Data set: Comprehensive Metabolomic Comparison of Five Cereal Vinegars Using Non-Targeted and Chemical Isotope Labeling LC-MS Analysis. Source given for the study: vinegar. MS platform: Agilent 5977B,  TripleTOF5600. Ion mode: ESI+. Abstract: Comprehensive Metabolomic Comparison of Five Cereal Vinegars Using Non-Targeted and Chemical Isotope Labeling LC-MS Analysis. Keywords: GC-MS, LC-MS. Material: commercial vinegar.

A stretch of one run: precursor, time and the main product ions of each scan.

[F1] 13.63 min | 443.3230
strong (>30%): 72.0830 86.0970 185.1627 213.1584 231.1759
medium (5-30%): 55.0576 86.1034 144.0981 157.1745 165.0639 183.1125 187.0782 195.0870 219.0693 228.1060 281.1606 282.1636 312.2291 312.2424 326.0987 326.1140 335.1053 366.1227 379.1525 379.1992 397.1517 425.1718 425.2285

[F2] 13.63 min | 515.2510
strong (>30%): 136.0751 144.1011 307.1632 515.2488
medium (5-30%): 70.0665 181.0952 208.0621 209.0934 223.1182 224.0996 340.1633 349.1550 370.1478 395.1362 417.1637 497.2631
weak (<5%): 86.1000 107.0594 116.0677 146.0541 147.0424 156.0900 222.0676 259.1360 339.1177 368.1778 469.1867 497.2092

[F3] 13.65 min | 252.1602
strong (>30%): 122.0566 123.0683 152.1086 252.1573
medium (5-30%): 57.0716 70.0667 78.0377 84.9593 95.0375 164.0701 196.0551 223.1215

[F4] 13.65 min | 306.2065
strong (>30%): 288.1927 306.2056
medium (5-30%): 118.0621 120.0786 121.0908 134.0946 145.0850 158.0905 162.0887 190.1243 244.2001 260.1952
weak (<5%): 93.0666 107.0704 129.0712 130.0595 133.1017 135.0824 143.0661 146.0984 147.0425 159.1005 171.1358 172.1065 172.1185 180.0821 218.1409 245.1074

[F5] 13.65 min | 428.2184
strong (>30%): 235.1474 428.2201
medium (5-30%): 70.0670 84.0796 86.0982 96.0461 126.0894 132.0773 144.0992 178.0917 215.1395 239.1770 263.1120 281.1475 333.1773
weak (<5%): 112.1079 146.0550 178.0792 188.1521 191.1158 214.1042 234.1435 263.1339 267.1584 269.1509 274.1086 285.1627 285.1896

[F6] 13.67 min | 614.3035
strong (>30%): 241.0760 370.1277 455.2122 483.2008 596.2810 614.3076
medium (5-30%): 84.0474 86.1007 102.0586 167.0777 213.0851 243.1367 245.1850 283.0404 308.1523 341.1698 342.1367 343.1634 370.1053 437.2021 446.0736 447.0861 465.2153 533.1232 578.2603 596.2230 596.3281 597.3521

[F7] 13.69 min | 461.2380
strong (>30%): 86.0938 120.0815 140.0737 173.0876 320.1740 425.1589 443.1706 443.1914 461.2389
medium (5-30%): 72.0879 114.0885 116.0723 137.0595 177.0506 185.0464 186.1221 201.1234 202.0847 205.1007 281.1489 289.1380 289.1788 319.1571 343.1476 395.0818 418.2369 443.1068
weak (<5%): 131.0670

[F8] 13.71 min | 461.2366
strong (>30%): 70.0678 116.0691 120.0760 120.0863 140.0700 173.0901 320.1589 373.0889 443.1638
medium (5-30%): 72.0841 190.0804 249.0973 294.1147 346.1817 415.1573

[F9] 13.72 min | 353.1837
strong (>30%): 195.1077 196.1104 307.1812 309.1956 335.1557
medium (5-30%): 127.0597 141.0652 142.0802 165.0730 169.1055 176.0782 184.1155 204.0732 207.1034 220.0972 239.1169 265.0913 265.1119 281.1286 309.1703 335.1182
weak (<5%): 77.0391 146.0609 151.0629 211.1012 259.0963

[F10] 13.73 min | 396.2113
strong (>30%): 396.2118
medium (5-30%): 70.0638 136.0790 164.0709 175.0749 176.1156 184.1011 193.0865 218.0751 232.0921 265.1235 283.1210 283.1303 378.1611 378.2352 378.2668
weak (<5%): 72.0783 86.1004 179.0712 295.1053 378.1323

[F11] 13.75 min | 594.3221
strong (>30%): 185.1248 296.1559 323.0984 339.1992 367.1982 480.2898 576.2934
medium (5-30%): 86.0982 120.0801 157.1276 197.1265 228.1364 248.0381 268.1608 268.1756 324.1330 325.1858 340.1581 356.0637 452.2678 475.2652 480.2717 530.2560 530.2983
weak (<5%): 247.0899 285.1867 377.1067 585.2227

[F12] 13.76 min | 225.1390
strong (>30%): 192.9988 195.0898 196.0991 225.1383
medium (5-30%): 105.0335 115.0526 119.0007 164.9722 166.9824 167.0685 168.0672 169.0794 190.9978 209.0240 209.0404
weak (<5%): 70.0653 120.9949 124.0363 140.0471 154.0611 162.9449 177.9831 196.9661

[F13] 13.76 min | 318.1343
strong (>30%): 152.0691
medium (5-30%): 105.0722 110.0604 131.0452 151.0797 168.0519 186.1009 194.0741 194.0918 210.1019 226.1122 241.0478 257.0818 265.1345 272.0877 272.1866
weak (<5%): 65.0396 91.0533 128.0638 150.0983 156.0821 163.0728 272.1121

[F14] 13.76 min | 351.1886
strong (>30%): 252.1188 351.1897
medium (5-30%): 120.0890 182.0760 192.0661 206.1196 220.0878 230.0830 234.1110 305.1281 305.1831 307.1995 333.1306
weak (<5%): 86.0951 120.0777 146.0780 151.0369 164.0719 164.1044 221.0509 233.1015

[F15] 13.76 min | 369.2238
strong (>30%): 152.1006 177.0488 213.0732 369.2252
medium (5-30%): 70.0677 108.0459 153.0738 157.0931 164.0556 168.0263 168.0506 184.0844 207.0973 211.1207 222.0793 227.0809 238.1457 252.1378 255.1163 263.0628 267.0665 269.1231 281.1050 297.0309 310.0805 323.1098 325.1946 351.1872

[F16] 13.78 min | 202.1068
strong (>30%): 57.0728 67.0541 86.0940 90.0528
medium (5-30%): 51.0307 57.9454 86.0996 144.0823

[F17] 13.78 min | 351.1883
strong (>30%): 252.1211 351.1888
medium (5-30%): 86.0979 251.1293 305.1388
weak (<5%): 79.0601 103.0527 119.0537 120.0823 139.0468 145.0249 163.0629 166.0891 177.0345 177.0514 187.0879 203.0764 333.1538

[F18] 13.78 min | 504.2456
strong (>30%): 120.0817 226.0771 228.0900 242.0853 276.1282 372.1911 389.2286
medium (5-30%): 58.0685 70.0681 84.0459 86.0980 116.0654 162.1002 181.0691 186.0903 197.1295 207.1003 210.0802 243.0942 246.0893 248.1314 310.1551 311.1811 339.1632 389.1993 468.2870 486.2672 504.2395

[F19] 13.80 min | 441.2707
strong (>30%): 70.0670 72.0836 183.1501 211.1406 225.1619 231.1645 310.1830 441.2769
medium (5-30%): 84.0490 86.0965 112.0796 120.0744 132.1016 140.0665 156.0705 158.0726 168.0776 173.1214 181.0395 183.1101 183.1185 253.1572 270.1472 278.1214 282.1730 294.1132 310.2187 423.2054

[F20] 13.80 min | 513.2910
strong (>30%): 245.1105
medium (5-30%): 70.0686 86.1000 120.0860 243.1293 253.1632 263.0570 323.0995 333.1369 398.2295 398.2755 478.2084 513.2841
weak (<5%): 148.0661 154.0530 227.0967 271.0816

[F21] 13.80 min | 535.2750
strong (>30%): 535.2742
medium (5-30%): 164.0636 293.1392 309.1783 360.1764 365.1942 392.2167 406.2297
weak (<5%): 86.0957 120.0787 152.0296 177.0536 190.0489 205.0479 208.0487 235.1171 239.0917 254.1552 267.0963 355.1201 376.1999 395.1096 420.1915 517.2449 517.2722

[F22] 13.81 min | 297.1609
strong (>30%): 207.0342 248.9861 265.0203 267.1125 281.0458
medium (5-30%): 73.0474 77.0393 81.0340 82.0389 137.0554 138.0553 144.0786 151.0382 152.0646 152.1055 166.0451 170.1001 173.1005 177.0581 190.9948 205.0204 206.0882 223.0819 233.1081 251.0820 282.1227 282.1405 297.1646

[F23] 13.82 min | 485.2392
strong (>30%): 179.0801 485.2354
medium (5-30%): 136.0390 207.0704 338.1661
weak (<5%): 70.0665 96.0523 109.0560 166.0882 180.0944 191.1168 195.1008 197.1144 211.0408 213.0733 225.0895 239.1028 243.1373 260.1481 267.0516 271.1690 289.1520 292.1527 320.1411 335.1261 390.2227 439.1660

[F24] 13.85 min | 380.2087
strong (>30%): 177.0891 380.2076
medium (5-30%): 103.0557 131.0503 137.0595 140.1053 151.0753 162.0653 163.0743 166.0839 195.0939 195.1070 221.1179 267.1678 277.1962 292.1502
weak (<5%): 72.0793 81.0648 93.0700 117.0642 134.0689 149.0974 172.0731 175.0721 189.0795 201.0723 281.1429 320.1500

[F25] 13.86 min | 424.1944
strong (>30%): 167.0696 175.0756 193.0861 209.0779 235.0977 371.1402 424.1897
medium (5-30%): 122.0674 124.0315 151.0386 184.0638 188.0698 189.0921 191.0672 194.0486 204.0793 207.0192 217.0822 242.1007 266.1471 327.9875 328.1140 352.2288 354.1052 360.1271 371.1614 388.2331 388.2655

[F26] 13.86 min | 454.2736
strong (>30%): 70.0668 86.0976 181.0975 210.0939 311.1755
medium (5-30%): 70.0735 71.0722 97.0685 116.0727 120.0856 131.0565 172.0842 182.0982 209.0964 236.1073 243.1109 244.1252 245.1905 246.2012 247.1144 277.1804 295.1939 311.1444 330.1392 341.1506 408.1494 436.1236 436.1781

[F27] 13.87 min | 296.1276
strong (>30%): 81.0342
medium (5-30%): 53.0416 208.0778 251.1272 252.1122
weak (<5%): 77.0392 192.1004 196.0729 238.1290

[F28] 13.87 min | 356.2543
strong (>30%): 144.1031
medium (5-30%): 70.0664 72.0835 86.0986 185.1664 206.1321 257.1815 268.0000
weak (<5%): 55.0575 84.0460 161.0962 178.0821 183.0601 197.1283 198.1027 213.1612 250.0013 292.1057 310.1565 338.1466 356.2490

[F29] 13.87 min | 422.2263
strong (>30%): 422.2230
medium (5-30%): 81.0355 164.1126 206.1116 234.1176 252.1100 252.1301 263.1769 319.2027 365.2076 404.1186 404.1978 404.2214
weak (<5%): 71.0879 83.0501 141.0996 159.0966 179.0939 189.0583 198.1027 208.0938 211.0593 233.1189 233.1286 296.0190 309.1346 321.1533 404.1618

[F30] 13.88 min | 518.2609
strong (>30%): 120.0827 279.1729 387.1612 518.2549
medium (5-30%): 84.0449 86.0986 159.0396 191.1061 196.9979 240.0936 246.1603 263.1340 279.1515 297.1296 311.1203 342.1576 359.1971 428.0929 472.1661 500.2194 500.2683
weak (<5%): 84.0512 216.1320 235.1105 251.0791 309.1184
